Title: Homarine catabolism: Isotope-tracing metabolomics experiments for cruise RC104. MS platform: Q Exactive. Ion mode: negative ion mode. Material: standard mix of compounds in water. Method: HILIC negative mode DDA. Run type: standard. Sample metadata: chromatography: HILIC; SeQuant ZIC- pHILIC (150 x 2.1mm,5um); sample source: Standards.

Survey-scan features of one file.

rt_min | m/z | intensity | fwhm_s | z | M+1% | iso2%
15.06 | 106.9425 | 1.3e4 | 16 | - | - | -
15.08 | 265.9098 | 1.7e4 | 8 | - | - | -
15.10 | 121.0283 | 2.8e4 | 9 | - | - | -
15.10 | 267.9026 | 1.6e4 | 5 | - | - | -
15.10 | 107.0490 | 1.2e4 | 37 | - | - | -
15.12 | 141.0004 | 6.4e4 | 28 | - | - | -
15.12 | 148.1122 | 4.4e4 | 104 | - | - | -
15.12 | 241.9230 | 2.1e4 | 39 | - | - | -
15.12 | 95.9748 | 1.2e4 | 24 | - | - | -
15.14 | 118.0078 | 1.5e4 | 18 | - | - | -
15.14 | 254.9128 | 1.4e4 | 25 | - | - | -
15.16 | 264.9106 | 2.0e4 | 51 | - | - | -
15.18 | 93.0082 | 3.9e4 | 8 | - | - | -
15.18 | 66.0085 | 2.2e4 | 9 | - | - | -
15.18 | 110.0235 | 1.7e4 | 31 | - | - | -
15.18 | 166.0615 | 1.7e4 | 9 | - | - | -
15.18 | 108.0385 | 1.6e4 | 30 | - | - | -
15.18 | 319.8852 | 1.6e4 | 24 | - | - | -
15.18 | 221.1542 | 1.5e4 | 39 | - | - | -
15.18 | 94.0034 | 1.5e4 | 9 | - | - | -
15.18 | 107.0367 | 1.4e4 | 13 | - | - | -
15.18 | 119.0603 | 1.3e4 | 5 | - | - | -
15.18 | 134.9875 | 1.2e4 | 22 | - | - | -
15.18 | 103.0388 | 1.2e4 | 11 | - | - | -
15.18 | 120.9712 | 1.1e4 | 24 | - | - | -
15.18 | 146.0543 | 1.1e4 | 11 | - | - | -
15.18 | 94.9126 | 1.0e4 | 9 | - | - | -
15.20 | 208.9494 | 3.5e4 | 48 | - | - | -
15.20 | 211.2800 | 3.3e4 | 17 | - | - | -
15.20 | 284.2677 | 1.5e4 | 26 | - | - | -
15.20 | 107.9329 | 1.1e4 | 30 | - | - | -
15.20 | 69.0081 | 1.1e4 | 8 | - | - | -
15.20 | 84.0272 | 1.0e4 | 5 | - | - | -
15.23 | 76.9868 | 1.7e4 | 11 | - | - | -
15.23 | 212.1235 | 1.7e4 | 67 | - | - | -
15.23 | 192.9757 | 1.4e4 | 46 | - | - | -
15.23 | 256.4234 | 1.4e4 | 29 | - | - | -
15.23 | 89.0132 | 1.3e4 | 6 | - | - | -
15.23 | 200.9531 | 1.2e4 | 42 | - | - | -
15.23 | 249.9661 | 1.1e4 | 14 | - | - | -
15.23 | 139.9745 | 1.1e4 | 11 | - | - | -
15.25 | 184.0067 | 1.5e4 | 26 | - | - | -
15.25 | 165.0185 | 1.2e4 | 57 | - | - | -
15.26 | 157.0108 | 1.6e4 | 16 | - | - | -
15.26 | 257.4222 | 1.3e4 | 11 | - | - | -
15.26 | 95.0602 | 1.3e4 | 7 | - | - | -
15.30 | 121.0283 | 3.4e4 | 22 | - | - | -
15.30 | 258.9441 | 2.4e4 | 110 | - | - | -
15.30 | 194.9694 | 2.0e4 | 41 | - | - | -
15.30 | 257.9473 | 1.8e4 | 54 | - | - | -
15.30 | 288.9579 | 1.5e4 | 23 | - | - | -
15.30 | 152.9826 | 1.2e4 | 26 | - | - | -
15.33 | 198.9555 | 3.2e4 | 151 | - | - | -
15.33 | 157.9970 | 2.0e4 | 15 | - | - | -
15.33 | 61.0022 | 1.9e4 | 68 | - | - | -
15.34 | 251.9209 | 1.6e4 | 18 | - | - | -
15.34 | 274.9093 | 1.3e4 | 31 | - | - | -
15.36 | 61.1152 | 3.1e4 | 24 | - | - | -
15.36 | 212.3618 | 1.4e4 | 30 | - | - | -
15.38 | 208.9493 | 3.4e4 | 21 | - | - | -
15.38 | 119.0604 | 1.7e4 | 11 | - | - | -
15.38 | 212.8756 | 1.3e4 | 10 | - | - | -
15.40 | 212.0177 | 3.0e4 | 34 | - | - | -
15.43 | 233.9341 | 1.3e4 | 6 | - | - | -
15.43 | 348.3820 | 1.2e4 | 14 | - | - | -
15.45 | 166.9515 | 1.5e4 | 45 | - | - | -
15.45 | 242.9333 | 1.5e4 | 16 | - | - | -
15.45 | 210.0777 | 1.2e4 | 10 | - | - | -
15.45 | 115.0501 | 1.2e4 | 24 | - | - | -
15.45 | 162.0776 | 1.2e4 | 10 | - | - | -
15.45 | 132.0193 | 1.1e4 | 13 | - | - | -
15.45 | 250.9628 | 1.0e4 | 13 | - | - | -
15.47 | 157.0002 | 1.2e4 | 14 | - | - | -
15.49 | 220.9442 | 1.3e4 | 21 | - | - | -
15.49 | 114.0548 | 1.1e4 | 9 | - | - | -
15.49 | 184.0621 | 1.1e4 | 14 | - | - | -
15.49 | 160.9486 | 1.0e4 | 38 | - | - | -
15.51 | 117.0909 | 1.0e4 | 8 | - | - | -
15.51 | 154.0865 | 1.0e4 | 21 | - | - | -
15.51 | 157.0105 | 1.0e4 | 9 | - | - | -
15.51 | 122.9665 | 1.0e4 | 15 | - | - | -
15.51 | 187.9583 | 9.9e3 | 11 | - | - | -
15.51 | 234.4345 | 9.8e3 | 10 | - | - | -
15.53 | 211.2799 | 4.0e4 | 6 | - | - | -
15.53 | 96.0078 | 2.9e4 | 9 | - | - | -
15.53 | 173.0825 | 2.5e4 | 6 | - | - | -
15.53 | 198.0780 | 2.1e4 | 22 | - | - | -
15.53 | 110.0235 | 1.5e4 | 17 | - | - | -
15.53 | 356.8941 | 1.5e4 | 10 | - | - | -
15.53 | 108.0384 | 1.4e4 | 15 | - | - | -
15.53 | 200.0935 | 1.1e4 | 11 | - | - | -
15.55 | 90.0085 | 3.6e4 | 10 | - | - | -
15.55 | 189.0775 | 3.2e4 | 6 | - | - | -
15.55 | 172.0620 | 2.4e4 | 11 | - | - | -
15.55 | 216.0885 | 2.0e4 | 14 | - | - | -
15.55 | 174.0665 | 2.0e4 | 13 | - | - | -
15.55 | 161.0824 | 1.9e4 | 8 | - | - | -
15.55 | 271.9004 | 1.7e4 | 28 | - | - | -
15.55 | 133.0396 | 1.6e4 | 19 | - | - | -
15.55 | 135.0301 | 1.6e4 | 15 | - | - | -
